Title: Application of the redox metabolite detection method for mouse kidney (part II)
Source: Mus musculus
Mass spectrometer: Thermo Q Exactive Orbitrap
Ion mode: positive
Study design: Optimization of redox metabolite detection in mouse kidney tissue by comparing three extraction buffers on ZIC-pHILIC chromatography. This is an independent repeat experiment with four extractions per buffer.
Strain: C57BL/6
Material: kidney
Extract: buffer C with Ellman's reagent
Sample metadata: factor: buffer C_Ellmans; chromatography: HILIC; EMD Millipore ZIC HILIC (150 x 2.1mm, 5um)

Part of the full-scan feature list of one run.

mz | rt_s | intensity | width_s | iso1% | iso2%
928.590 | 107 | 3.8e5 | 7 | - | -
658.540 | 107 | 2.7e5 | 6 | - | -
722.511 | 107 | 2.4e5 | 13 | - | -
82.280 | 107 | 2.1e5 | 10 | - | -
84.946 | 107 | 1.8e5 | 12 | - | -
738.508 | 109 | 9.7e5 | 12 | 53 | -
776.558 | 109 | 9.6e5 | 17 | 45 | -
878.569 | 109 | 9.2e5 | 13 | 47 | -
762.507 | 109 | 8.1e5 | 10 | 59 | -
858.599 | 109 | 6.1e5 | 10 | 80 | -
821.588 | 109 | 5.9e5 | 20 | - | -
797.587 | 109 | 5.9e5 | 16 | - | -
716.522 | 109 | 5.4e5 | 17 | - | -
537.166 | 109 | 5.1e5 | 14 | - | -
92.283 | 109 | 4.5e5 | 14 | - | -
852.552 | 109 | 4.3e5 | 12 | - | -
839.629 | 109 | 3.9e5 | 14 | - | -
762.542 | 109 | 3.7e5 | 17 | - | -
91.066 | 109 | 3.1e5 | 16 | - | -
654.332 | 109 | 2.8e5 | 6 | - | -
198.146 | 109 | 2.8e5 | 19 | - | -
92.507 | 109 | 2.4e5 | 10 | - | -
87.951 | 109 | 2.4e5 | 12 | - | -
85.393 | 109 | 2.1e5 | 16 | - | -
82.278 | 109 | 2.0e5 | 6 | - | -
536.165 | 110 | 9.0e5 | 17 | 79 | -
84.508 | 110 | 8.1e5 | 19 | - | -
792.652 | 110 | 7.0e5 | 22 | - | -
87.175 | 110 | 6.8e5 | 9 | - | -
740.557 | 110 | 6.5e5 | 14 | - | -
92.733 | 110 | 6.2e5 | 17 | - | -
754.538 | 110 | 5.2e5 | 17 | - | -
822.562 | 110 | 4.5e5 | 14 | - | -
84.950 | 110 | 4.3e5 | 17 | - | -
84.507 | 110 | 4.2e5 | 12 | - | -
92.285 | 110 | 4.1e5 | 14 | - | -
201.641 | 110 | 3.9e5 | 14 | - | -
87.287 | 110 | 3.6e5 | 20 | - | -
92.509 | 110 | 3.6e5 | 19 | - | -
87.841 | 110 | 3.5e5 | 17 | - | -
92.844 | 110 | 3.4e5 | 20 | - | -
87.840 | 110 | 3.2e5 | 19 | - | -
718.540 | 110 | 2.9e5 | 17 | - | -
89.394 | 110 | 2.4e5 | 9 | - | -
86.839 | 110 | 1.9e5 | 10 | - | -
90.842 | 110 | 1.9e5 | 12 | - | -
684.202 | 111 | 8.1e5 | 16 | 65 | 39
707.542 | 111 | 7.4e5 | 19 | - | -
772.584 | 111 | 7.0e5 | 20 | - | -
90.956 | 111 | 5.9e5 | 17 | - | -
796.581 | 111 | 5.7e5 | 19 | - | -
399.251 | 111 | 4.2e5 | 17 | - | -
692.559 | 111 | 4.1e5 | 19 | - | -
758.220 | 111 | 3.8e5 | 19 | - | -
84.949 | 111 | 3.7e5 | 17 | - | -
91.067 | 111 | 3.3e5 | 20 | - | -
86.728 | 111 | 3.3e5 | 19 | - | -
90.176 | 111 | 3.2e5 | 19 | - | -
90.178 | 111 | 3.0e5 | 19 | - | -
92.620 | 111 | 3.0e5 | 12 | - | -
86.726 | 111 | 3.0e5 | 19 | - | -
81.393 | 111 | 2.9e5 | 19 | - | -
87.286 | 111 | 2.9e5 | 16 | - | -
86.506 | 111 | 2.1e5 | 10 | - | -
92.619 | 111 | 1.9e5 | 10 | - | -
90.843 | 111 | 1.8e5 | 10 | - | -
85.174 | 111 | 1.8e5 | 14 | - | -
89.393 | 111 | 1.7e5 | 12 | - | -
201.892 | 111 | 1.5e5 | 13 | - | -
84.395 | 113 | 9.3e5 | 19 | - | -
89.840 | 113 | 9.0e5 | 16 | - | -
770.562 | 113 | 7.7e5 | 20 | 49 | -
746.568 | 113 | 6.8e5 | 10 | 46 | -
88.286 | 113 | 6.8e5 | 16 | - | -
90.066 | 113 | 6.2e5 | 17 | - | -
788.555 | 113 | 5.5e5 | 19 | 58 | -
92.731 | 113 | 5.4e5 | 22 | - | -
89.954 | 113 | 5.2e5 | 16 | - | -
90.954 | 113 | 4.6e5 | 19 | - | -
743.541 | 113 | 4.5e5 | 19 | - | -
84.620 | 113 | 4.4e5 | 32 | - | -
84.619 | 113 | 3.9e5 | 26 | - | -
87.398 | 113 | 3.4e5 | 20 | - | -
85.062 | 113 | 3.3e5 | 12 | - | -
85.398 | 113 | 3.0e5 | 22 | - | -
754.571 | 113 | 3.0e5 | 16 | - | -
743.577 | 113 | 2.9e5 | 19 | - | -
92.843 | 113 | 2.8e5 | 17 | - | -
92.395 | 113 | 2.8e5 | 12 | - | -
380.337 | 113 | 2.6e5 | 13 | - | -
92.396 | 113 | 2.4e5 | 12 | - | -
84.061 | 113 | 2.3e5 | 12 | - | -
89.951 | 113 | 2.2e5 | 10 | - | -
86.508 | 113 | 2.2e5 | 12 | - | -
85.173 | 113 | 1.7e5 | 12 | - | -
81.618 | 114 | 9.3e5 | 28 | - | -
737.579 | 114 | 8.2e5 | 36 | - | -
744.553 | 114 | 7.6e5 | 22 | 46 | -
721.593 | 114 | 6.7e5 | 25 | - | -
87.399 | 114 | 5.1e5 | 30 | - | -
860.613 | 114 | 4.6e5 | 22 | 58 | -
88.288 | 114 | 4.4e5 | 26 | - | -
774.598 | 114 | 3.9e5 | 19 | - | -
87.173 | 114 | 3.5e5 | 16 | - | -
125.071 | 114 | 3.0e5 | 9 | - | -
87.511 | 114 | 3.0e5 | 19 | - | -
85.397 | 114 | 2.9e5 | 13 | - | -
85.061 | 114 | 2.8e5 | 12 | - | -
87.510 | 114 | 2.8e5 | 19 | - | -
741.560 | 114 | 2.7e5 | 16 | - | -
84.060 | 114 | 2.1e5 | 12 | - | -
720.555 | 116 | 8.7e5 | 20 | - | -
81.617 | 116 | 7.1e5 | 32 | - | -
731.541 | 116 | 5.9e5 | 16 | - | -
474.009 | 116 | 4.6e5 | 9 | - | -
765.618 | 116 | 4.3e5 | 20 | - | -
90.065 | 116 | 4.1e5 | 22 | - | -
538.163 | 116 | 3.6e5 | 19 | - | -
773.589 | 116 | 3.4e5 | 14 | - | -
81.728 | 116 | 3.2e5 | 42 | - | -
78.061 | 116 | 2.6e5 | 14 | - | -
356.280 | 116 | 2.6e5 | 7 | - | -
704.522 | 116 | 2.5e5 | 10 | - | -
90.730 | 116 | 2.4e5 | 17 | - | -
428.022 | 117 | 9.8e5 | 10 | - | -
77.950 | 117 | 6.7e5 | 26 | - | -
332.207 | 117 | 5.6e5 | 12 | - | -
77.949 | 117 | 5.3e5 | 22 | - | -
219.195 | 117 | 5.3e5 | 12 | - | -
312.229 | 117 | 4.5e5 | 7 | - | -
81.730 | 117 | 3.8e5 | 39 | - | -
708.544 | 117 | 3.6e5 | 9 | - | -
287.149 | 117 | 3.5e5 | 6 | - | -
729.590 | 117 | 3.3e5 | 14 | - | -
78.062 | 117 | 3.2e5 | 13 | - | -
333.335 | 117 | 2.5e5 | 9 | - | -
526.313 | 119 | 8.7e5 | 13 | - | -
742.574 | 119 | 8.3e5 | 25 | - | -
546.283 | 119 | 6.6e5 | 13 | - | -
806.633 | 119 | 6.4e5 | 20 | - | -
675.543 | 119 | 4.6e5 | 32 | - | -
748.582 | 119 | 3.7e5 | 13 | - | -
638.330 | 119 | 3.1e5 | 6 | - | -
647.182 | 119 | 3.0e5 | 14 | - | -
89.952 | 119 | 2.4e5 | 19 | - | -
363.289 | 119 | 2.3e5 | 6 | - | -
621.304 | 120 | 9.8e5 | 14 | 32 | -
645.303 | 120 | 4.3e5 | 10 | - | -
78.285 | 120 | 4.0e5 | 36 | - | -
260.149 | 120 | 4.0e5 | 7 | - | -
603.293 | 120 | 3.9e5 | 9 | - | -
474.358 | 120 | 3.8e5 | 13 | - | -
158.096 | 120 | 3.2e5 | 12 | - | -
482.420 | 120 | 3.1e5 | 10 | - | -
385.346 | 120 | 2.2e5 | 9 | - | -
78.173 | 122 | 9.0e5 | 42 | - | -
548.372 | 122 | 6.6e5 | 13 | - | -
580.361 | 122 | 6.3e5 | 17 | - | -
236.222 | 122 | 5.9e5 | 12 | - | -
555.293 | 122 | 4.5e5 | 12 | - | -
623.319 | 122 | 4.3e5 | 9 | - | -
748.612 | 122 | 3.7e5 | 16 | - | -
100.112 | 122 | 3.3e5 | 12 | - | -
662.330 | 122 | 3.2e5 | 6 | - | -
573.303 | 122 | 2.3e5 | 7 | - | -
361.273 | 123 | 8.6e5 | 14 | - | -
480.405 | 123 | 6.9e5 | 10 | - | -
721.559 | 123 | 3.5e5 | 17 | - | -
228.196 | 124 | 9.1e5 | 23 | - | -
414.358 | 124 | 4.9e5 | 20 | - | -
89.842 | 124 | 4.2e5 | 15 | - | -
480.345 | 126 | 9.5e5 | 17 | - | -
464.314 | 126 | 6.5e5 | 19 | - | -
506.362 | 126 | 5.6e5 | 15 | - | -
251.121 | 126 | 4.0e5 | 6 | - | -
438.298 | 127 | 8.6e5 | 19 | - | -
374.084 | 127 | 6.7e5 | 7 | - | -
613.351 | 127 | 6.6e5 | 13 | - | -
566.382 | 127 | 6.5e5 | 20 | - | -
136.021 | 127 | 4.5e5 | 7 | - | -
264.180 | 129 | 9.0e5 | 6 | - | -
510.392 | 129 | 8.4e5 | 17 | - | -
786.656 | 129 | 4.7e5 | 10 | - | -
124.084 | 129 | 3.3e5 | 13 | - | -
371.327 | 130 | 7.9e5 | 13 | - | -
511.359 | 130 | 7.8e5 | 19 | - | -
152.026 | 130 | 6.1e5 | 10 | - | -
790.615 | 130 | 3.8e5 | 22 | - | -
481.349 | 130 | 3.6e5 | 12 | - | -
128.062 | 132 | 8.8e5 | 9 | - | -
444.368 | 132 | 8.3e5 | 15 | - | -
442.353 | 132 | 7.9e5 | 13 | - | -
440.337 | 132 | 7.8e5 | 18 | - | -
240.196 | 132 | 7.1e5 | 12 | - | -
414.131 | 132 | 6.3e5 | 12 | - | -
236.084 | 132 | 6.3e5 | 10 | - | -
509.380 | 132 | 6.0e5 | 13 | - | -
239.997 | 132 | 5.9e5 | 15 | - | -
481.312 | 132 | 5.8e5 | 15 | - | -
731.606 | 132 | 5.3e5 | 44 | - | -
78.286 | 132 | 5.2e5 | 41 | - | -
333.334 | 132 | 4.0e5 | 29 | - | -
787.666 | 132 | 4.0e5 | 35 | - | -
151.031 | 133 | 7.1e5 | 13 | - | -
165.047 | 133 | 6.2e5 | 10 | - | -
478.329 | 133 | 5.8e5 | 19 | - | -
382.295 | 133 | 4.6e5 | 15 | - | -
166.042 | 135 | 6.7e5 | 12 | - | -
466.329 | 135 | 6.4e5 | 23 | - | -
347.036 | 135 | 6.2e5 | 6 | - | -
237.092 | 135 | 5.3e5 | 12 | - | -
540.366 | 135 | 4.6e5 | 13 | - | -
91.769 | 135 | 4.0e5 | 23 | - | -
222.086 | 136 | 7.9e5 | 18 | - | -
785.651 | 136 | 6.8e5 | 51 | - | -
484.367 | 136 | 5.5e5 | 19 | - | -
180.102 | 138 | 6.9e5 | 9 | - | -
146.118 | 138 | 6.6e5 | 9 | - | -
388.254 | 138 | 6.0e5 | 9 | - | -
222.068 | 138 | 5.7e5 | 16 | - | -
189.046 | 138 | 5.5e5 | 19 | - | -
165.010 | 138 | 4.5e5 | 18 | - | -
267.116 | 138 | 4.5e5 | 7 | - | -
206.073 | 138 | 4.0e5 | 9 | - | -
402.113 | 139 | 6.9e5 | 6 | - | -
203.139 | 139 | 6.2e5 | 9 | - | -
225.081 | 139 | 5.4e5 | 12 | - | -
211.169 | 139 | 3.6e5 | 12 | - | -
456.405 | 139 | 2.6e5 | 13 | - | -
117.091 | 141 | 2.5e5 | 6 | - | -
344.228 | 142 | 6.8e5 | 9 | - | -
164.074 | 142 | 6.5e5 | 7 | - | -
388.306 | 142 | 5.9e5 | 13 | - | -
238.003 | 142 | 5.7e5 | 9 | - | -
245.186 | 142 | 5.3e5 | 9 | - | -
298.274 | 142 | 5.0e5 | 21 | - | -
132.102 | 142 | 3.4e5 | 13 | - | -
200.165 | 142 | 2.4e5 | 44 | - | -
300.289 | 143 | 9.5e5 | 23 | - | -
304.248 | 143 | 9.1e5 | 10 | - | -
814.688 | 143 | 8.0e5 | 41 | - | -
386.290 | 143 | 5.6e5 | 12 | - | -
770.562 | 143 | 4.1e5 | 12 | - | -
210.196 | 143 | 3.1e5 | 15 | - | -
224.055 | 143 | 2.4e5 | 12 | - | -
172.152 | 143 | 1.7e5 | 51 | - | -
315.264 | 145 | 5.8e5 | 7 | - | -
418.265 | 145 | 5.2e5 | 6 | - | -
360.362 | 145 | 4.8e5 | 85 | - | -
237.196 | 145 | 4.5e5 | 47 | - | -
274.201 | 145 | 4.4e5 | 9 | - | -
318.227 | 145 | 4.2e5 | 7 | - | -
218.139 | 145 | 4.0e5 | 10 | - | -
172.133 | 145 | 3.7e5 | 82 | - | -
813.547 | 145 | 2.2e5 | 28 | - | -
302.232 | 146 | 9.2e5 | 6 | - | -
384.274 | 146 | 8.4e5 | 12 | - | -
535.022 | 146 | 7.5e5 | 7 | - | -
400.152 | 146 | 6.5e5 | 7 | - | -
299.033 | 146 | 6.0e5 | 7 | - | -
225.049 | 146 | 5.8e5 | 13 | - | -
221.153 | 146 | 5.1e5 | 6 | - | -
208.097 | 146 | 4.7e5 | 7 | - | -
270.089 | 146 | 4.5e5 | 12 | - | -
223.169 | 146 | 4.2e5 | 9 | - | -
84.509 | 146 | 3.4e5 | 22 | - | -
786.657 | 146 | 3.3e5 | 13 | - | -
610.184 | 146 | 2.6e5 | 26 | - | -
772.528 | 146 | 2.2e5 | 21 | - | -
143.107 | 146 | 2.1e5 | 7 | - | -
765.617 | 146 | 1.8e5 | 16 | - | -
256.175 | 148 | 9.5e5 | 6 | - | -
181.079 | 148 | 8.8e5 | 10 | - | -
206.081 | 148 | 7.0e5 | 6 | - | -
374.238 | 148 | 6.4e5 | 6 | - | -
131.049 | 148 | 5.4e5 | 6 | - | -
360.274 | 148 | 5.2e5 | 7 | - | -
839.463 | 148 | 4.2e5 | 9 | - | -
196.097 | 148 | 3.9e5 | 7 | - | -
300.217 | 148 | 3.1e5 | 7 | - | -
163.133 | 148 | 2.8e5 | 329 | - | -
311.164 | 148 | 2.0e5 | 9 | - | -
778.540 | 148 | 1.4e5 | 23 | - | -
284.197 | 149 | 8.6e5 | 66 | - | -
432.107 | 149 | 8.0e5 | 7 | - | -
287.232 | 149 | 7.6e5 | 6 | - | -
404.076 | 149 | 6.3e5 | 9 | - | -
295.120 | 149 | 5.4e5 | 15 | - | -
298.201 | 149 | 2.6e5 | 7 | - | -
287.061 | 149 | 2.4e5 | 18 | - | -
286.201 | 149 | 2.3e5 | 15 | - | -
313.185 | 149 | 2.2e5 | 7 | - | -
211.070 | 149 | 1.9e5 | 7 | - | -
195.057 | 151 | 8.7e5 | 13 | - | -
205.041 | 151 | 6.1e5 | 13 | - | -
177.047 | 151 | 3.9e5 | 12 | - | -
330.212 | 151 | 3.1e5 | 7 | - | -
149.107 | 151 | 1.7e5 | 9 | - | -
226.099 | 152 | 8.6e5 | 13 | - | -
209.073 | 152 | 5.8e5 | 12 | - | -
332.243 | 152 | 3.8e5 | 12 | - | -
219.196 | 152 | 3.2e5 | 82 | - | -
184.181 | 152 | 3.0e5 | 79 | - | -
256.055 | 152 | 2.2e5 | 15 | - | -
253.082 | 152 | 1.5e5 | 10 | - | -
92.733 | 152 | 1.4e5 | 10 | - | -
242.094 | 154 | 6.4e5 | 22 | - | -
828.552 | 154 | 5.7e5 | 49 | 57 | -
725.558 | 154 | 5.6e5 | 47 | 55 | -
176.038 | 154 | 4.7e5 | 19 | - | -
128.107 | 154 | 4.6e5 | 18 | - | -
259.165 | 154 | 4.3e5 | 19 | - | -
269.099 | 154 | 3.3e5 | 10 | - | -
197.054 | 154 | 3.3e5 | 13 | - | -
219.095 | 154 | 2.9e5 | 12 | - | -
473.272 | 154 | 2.8e5 | 12 | - | -
177.112 | 154 | 1.8e5 | 12 | - | -
240.180 | 155 | 7.0e5 | 13 | - | -
221.200 | 155 | 3.8e5 | 21 | - | -
428.214 | 155 | 2.5e5 | 16 | - | -
228.096 | 155 | 2.1e5 | 10 | - | -
814.628 | 155 | 2.1e5 | 22 | - | -
340.394 | 155 | 1.8e5 | 78 | - | -
209.154 | 155 | 1.8e5 | 29 | - | -
71.990 | 155 | 1.8e5 | 19 | - | -
297.118 | 155 | 1.8e5 | 13 | - | -
434.334 | 155 | 1.3e5 | 10 | - | -
212.149 | 157 | 8.5e5 | 12 | - | -
88.076 | 157 | 4.2e5 | 26 | - | -
254.058 | 157 | 4.1e5 | 25 | - | -
163.087 | 157 | 2.8e5 | 15 | - | -
192.138 | 157 | 2.3e5 | 43 | - | -
504.210 | 157 | 2.0e5 | 13 | - | -
214.180 | 157 | 1.6e5 | 48 | - | -
318.300 | 157 | 1.4e5 | 22 | - | -
164.053 | 157 | 1.4e5 | 12 | - | -
692.559 | 157 | 1.4e5 | 9 | - | -
172.169 | 157 | 1.4e5 | 9 | - | -
105.070 | 157 | 1.3e5 | 13 | - | -
759.635 | 158 | 3.1e5 | 26 | - | -
776.558 | 158 | 2.5e5 | 12 | 60 | -
447.347 | 158 | 2.1e5 | 32 | - | -
719.575 | 158 | 1.6e5 | 15 | - | -
721.559 | 158 | 1.1e5 | 21 | - | -
181.026 | 160 | 2.4e5 | 13 | - | -
611.184 | 160 | 1.6e5 | 6 | - | -
120.081 | 160 | 1.4e5 | 15 | - | -
180.102 | 160 | 1.2e5 | 7 | - | -
252.078 | 161 | 7.7e5 | 24 | - | -
272.104 | 161 | 7.2e5 | 24 | 18 | 30
158.154 | 161 | 4.2e5 | 94 | - | -
244.091 | 161 | 3.0e5 | 18 | - | -
254.075 | 161 | 2.4e5 | 24 | - | -
356.128 | 161 | 2.0e5 | 18 | - | -
77.038 | 161 | 2.0e5 | 18 | - | -
220.103 | 161 | 1.6e5 | 9 | - | -
92.732 | 161 | 1.0e5 | 16 | - | -
167.082 | 163 | 8.9e5 | 13 | - | -
240.091 | 163 | 4.3e5 | 10 | - | -
193.144 | 163 | 2.0e5 | 48 | - | -
149.071 | 163 | 1.5e5 | 16 | - | -
116.107 | 163 | 1.2e5 | 6 | - | -
489.398 | 163 | 1.0e5 | 22 | - | -
155.107 | 164 | 2.3e5 | 22 | - | -
221.147 | 164 | 2.1e5 | 12 | - | -
235.169 | 164 | 2.0e5 | 10 | - | -
218.139 | 164 | 1.7e5 | 24 | - | -
344.280 | 164 | 1.3e5 | 16 | - | -
281.222 | 164 | 1.3e5 | 13 | - | -
536.504 | 164 | 1.2e5 | 21 | - | -
180.110 | 164 | 1.1e5 | 12 | - | -
224.041 | 165 | 2.3e5 | 18 | - | -
193.042 | 165 | 2.2e5 | 19 | - | -
255.065 | 165 | 2.1e5 | 6 | - | -
171.101 | 165 | 2.0e5 | 21 | - | -
545.461 | 165 | 1.8e5 | 59 | - | -
236.122 | 165 | 1.7e5 | 18 | - | -
361.366 | 165 | 1.5e5 | 64 | - | -
366.076 | 165 | 1.1e5 | 13 | - | -
194.081 | 167 | 6.6e5 | 19 | - | -
256.073 | 167 | 6.4e5 | 32 | - | -
412.321 | 167 | 5.3e5 | 32 | - | -
104.071 | 167 | 5.0e5 | 92 | - | -
339.264 | 167 | 4.1e5 | 66 | - | -
790.621 | 167 | 1.9e5 | 25 | - | -
403.233 | 167 | 1.7e5 | 190 | - | -
616.177 | 167 | 1.2e5 | 16 | - | -
249.127 | 167 | 1.2e5 | 15 | - | -
125.071 | 170 | 3.9e5 | 25 | - | -
160.097 | 170 | 3.6e5 | 19 | - | -
116.016 | 170 | 1.7e5 | 12 | - | -
143.107 | 170 | 1.3e5 | 22 | - | -
132.102 | 170 | 1.2e5 | 18 | - | -
250.111 | 171 | 3.6e5 | 21 | - | -
171.138 | 171 | 2.6e5 | 70 | - | -
136.022 | 171 | 2.4e5 | 96 | - | -
217.155 | 171 | 2.3e5 | 32 | - | -
325.143 | 171 | 2.1e5 | 19 | - | -
221.037 | 171 | 2.1e5 | 19 | - | -
285.144 | 171 | 1.6e5 | 24 | - | -
